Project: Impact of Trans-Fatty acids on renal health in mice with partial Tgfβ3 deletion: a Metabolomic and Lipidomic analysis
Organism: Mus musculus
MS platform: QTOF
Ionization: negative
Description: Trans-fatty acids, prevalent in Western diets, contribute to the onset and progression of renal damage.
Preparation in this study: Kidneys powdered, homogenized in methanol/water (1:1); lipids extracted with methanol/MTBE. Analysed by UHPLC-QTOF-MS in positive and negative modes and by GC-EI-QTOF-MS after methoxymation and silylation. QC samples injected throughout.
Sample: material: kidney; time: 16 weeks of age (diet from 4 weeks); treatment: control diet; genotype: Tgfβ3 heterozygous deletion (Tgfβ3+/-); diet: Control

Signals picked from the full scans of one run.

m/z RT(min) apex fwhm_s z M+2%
206.874 33.17 2.0e3 27 - -
68.996 33.17 1.7e3 58 - -
542.905 33.17 1.7e3 26 - -
408.844 33.17 1.6e3 35 - -
325.905 33.17 1.6e3 77 - -
328.876 33.17 1.5e3 34 - -
473.837 33.17 1.3e3 33 - -
600.851 33.17 1.3e3 31 - -
475.838 33.17 1.2e3 28 - -
393.894 33.17 1.2e3 37 - -
756.955 33.17 1.0e3 66 - -
500.976 33.17 9.9e2 43 - -
826.723 33.17 9.6e2 23 - -
118.895 33.18 2.3e3 28 - -
592.901 33.18 1.7e3 23 - -
690.751 33.18 1.5e3 34 - -
296.869 33.18 1.3e3 26 - -
826.955 33.18 1.3e3 85 - -
216.910 33.18 1.3e3 29 - -
545.969 33.18 1.1e3 39 - -
86.952 33.20 3.3e3 45 - -
544.820 33.20 2.6e3 31 - -
214.912 33.20 2.4e3 27 - -
132.934 33.20 1.9e3 25 - -
624.762 33.20 1.6e3 31 - -
742.891 33.20 1.5e3 26 - -
208.870 33.20 1.5e3 23 - -
792.888 33.20 1.4e3 28 - -
346.912 33.20 1.3e3 29 - -
842.885 33.20 1.3e3 27 - -
781.741 33.20 1.3e3 35 - -
143.943 33.20 1.2e3 13 - -
614.801 33.20 1.1e3 32 - -
594.897 33.20 1.0e3 14 - -
488.789 33.20 9.9e2 24 - -
692.895 33.22 1.5e3 25 - -
758.737 33.22 1.3e3 32 - -
442.909 33.22 1.3e3 22 - -
748.778 33.22 1.2e3 26 - -
489.853 33.22 1.1e3 10 - -
791.726 33.22 1.0e3 37 - -
326.879 33.23 2.8e3 34 - -
390.874 33.23 1.6e3 81 - -
118.874 33.23 1.2e3 23 - -
809.699 33.23 1.1e3 36 - -
410.841 33.23 1.1e3 33 - -
294.873 33.23 1.1e3 17 - -
828.722 33.23 1.0e3 25 - -
89.925 33.23 9.7e2 13 - -
351.904 33.25 3.1e3 32 1 -
344.856 33.25 2.4e3 27 - -
116.879 33.25 1.8e3 23 - -
234.889 33.25 1.1e3 9 - -
793.723 33.25 9.4e2 34 - -
478.829 33.27 2.3e3 38 - -
120.895 33.27 1.5e3 32 - -
100.968 33.27 1.2e3 21 - -
487.863 33.27 1.0e3 15 - -
88.945 33.28 1.9e3 36 - -
856.947 33.28 9.4e2 15 - -
489.860 33.30 1.2e3 32 - -
692.957 33.32 1.9e3 73 - -
608.796 33.32 1.1e3 17 - -
303.883 33.32 9.4e2 47 - -
842.947 33.33 1.1e3 112 - -
553.873 33.33 1.1e3 27 - -
487.871 33.33 1.0e3 17 - -
376.927 33.35 2.6e3 34 - -
514.875 33.35 1.5e3 25 - -
800.956 33.35 1.4e3 64 - -
1115.987 33.35 1.0e3 14 - -
217.952 33.37 3.5e3 33 - -
147.893 33.37 1.8e3 35 - -
330.887 33.37 1.5e3 27 - -
276.890 33.37 1.3e3 7 - -
171.947 33.38 1.1e3 24 - -
132.922 33.38 1.0e3 9 - -
339.864 33.40 2.2e3 6 - -
285.939 33.40 1.3e3 32 - -
348.907 33.40 1.1e3 26 - -
377.929 33.40 1.1e3 14 - -
525.917 33.40 1.0e3 37 - -
174.908 33.42 3.3e3 37 - -
337.863 33.42 3.0e3 31 - -
57.962 33.42 2.5e3 35 - -
141.890 33.42 2.3e3 32 - -
485.855 33.42 1.7e3 32 - -
157.967 33.42 1.6e3 26 - -
353.900 33.42 1.5e3 33 - -
688.752 33.42 1.2e3 40 - -
141.937 33.42 1.1e3 29 - -
470.825 33.42 1.1e3 9 - -
392.904 33.42 1.1e3 9 - -
1047.655 33.42 1.1e3 19 - -
594.837 33.42 1.1e3 31 - -
625.852 33.42 1.1e3 14 - -
380.922 33.43 3.4e3 17 - -
173.909 33.43 3.4e3 26 - -
188.942 33.43 3.1e3 46 - -
139.892 33.43 3.0e3 41 - -
96.939 33.43 2.4e3 30 - -
175.910 33.43 2.2e3 33 - -
173.963 33.43 2.0e3 23 - -
363.883 33.43 1.9e3 11 - -
1075.615 33.43 1.9e3 17 1 -
172.909 33.43 1.9e3 38 - -
404.846 33.43 1.9e3 14 - -
390.905 33.43 1.8e3 45 - -
1061.636 33.43 1.7e3 13 - -
622.764 33.43 1.6e3 36 - -
471.835 33.43 1.6e3 12 - -
495.838 33.43 1.3e3 4 - -
1073.619 33.43 1.1e3 17 - -
526.851 33.45 3.2e3 12 1 45
512.872 33.45 2.8e3 12 1 -
97.946 33.45 2.4e3 37 - -
539.896 33.45 2.3e3 38 1 -
483.856 33.45 2.2e3 20 - -
157.931 33.45 2.1e3 31 - -
658.803 33.45 1.8e3 7 - -
219.952 33.45 1.8e3 86 - -
604.790 33.45 1.5e3 30 - -
672.778 33.45 1.3e3 33 - -
395.900 33.45 1.2e3 65 - -
499.836 33.45 1.2e3 31 - -
510.881 33.45 1.2e3 19 - -
644.823 33.45 1.1e3 6 - -
656.809 33.45 1.0e3 29 - -
654.803 33.45 1.0e3 6 - -
481.856 33.47 3.2e3 9 - -
178.911 33.47 2.2e3 39 - -
465.823 33.47 1.9e3 6 - -
536.806 33.47 1.8e3 8 - -
557.870 33.47 1.6e3 14 - -
479.864 33.47 1.3e3 10 - -
606.791 33.47 1.3e3 40 - -
689.819 33.47 1.2e3 6 - -
674.781 33.47 1.1e3 33 - -
503.840 33.47 1.1e3 25 - -
388.874 33.48 2.7e3 10 - -
129.937 33.48 2.6e3 47 - -
144.958 33.48 2.6e3 91 - -
232.892 33.48 2.2e3 24 - -
303.913 33.48 2.1e3 10 - -
464.834 33.48 1.8e3 7 - -
113.942 33.48 1.7e3 21 - -
618.753 33.48 1.7e3 5 - -
586.814 33.48 1.6e3 7 - -
56.943 33.48 1.6e3 9 - -
134.960 33.48 1.4e3 5 - -
518.830 33.48 1.4e3 6 - -
538.804 33.48 1.3e3 12 - -
680.741 33.48 1.2e3 5 - -
486.792 33.48 1.2e3 7 - -
347.910 33.48 1.2e3 11 - -
440.885 33.48 1.1e3 9 - -
584.801 33.48 1.1e3 5 - -
900.949 33.48 1.1e3 117 - -
184.890 33.48 9.7e2 16 - -
434.870 33.50 3.2e3 6 - -
452.846 33.50 2.5e3 8 - -
470.819 33.50 2.5e3 6 - -
598.778 33.50 2.4e3 7 - -
895.945 33.50 2.4e3 59 - -
334.867 33.50 2.4e3 11 - -
497.843 33.50 2.0e3 10 - -
534.806 33.50 2.0e3 9 - -
596.783 33.50 1.9e3 8 - -
178.951 33.50 1.9e3 8 - -
308.906 33.50 1.9e3 33 - -
70.999 33.50 1.8e3 11 - -
664.767 33.50 1.6e3 7 - -
666.764 33.50 1.5e3 7 - -
489.822 33.50 1.4e3 18 - -
372.898 33.50 1.4e3 7 - -
580.803 33.50 1.3e3 4 - -
635.759 33.50 1.3e3 4 - -
643.780 33.50 1.3e3 9 - -
629.795 33.50 1.2e3 7 - -
98.907 33.50 1.1e3 5 - -
814.695 33.50 1.1e3 5 - -
619.768 33.50 9.5e2 8 - -
122.931 33.52 3.3e3 13 - -
480.812 33.52 3.3e3 9 - -
163.978 33.52 2.9e3 73 - -
983.993 33.52 2.6e3 19 - -
318.892 33.52 2.5e3 7 - -
294.883 33.52 2.3e3 7 - -
614.757 33.52 2.3e3 9 - -
86.976 33.52 2.2e3 10 - -
616.754 33.52 2.1e3 6 - -
211.919 33.52 2.1e3 14 - -
454.847 33.52 2.0e3 8 - -
600.777 33.52 1.8e3 6 - -
148.952 33.52 1.7e3 5 - -
143.944 33.52 1.7e3 13 - -
507.834 33.52 1.5e3 45 - -
748.719 33.52 1.4e3 6 - -
744.715 33.52 1.3e3 4 - -
84.939 33.52 1.1e3 46 - -
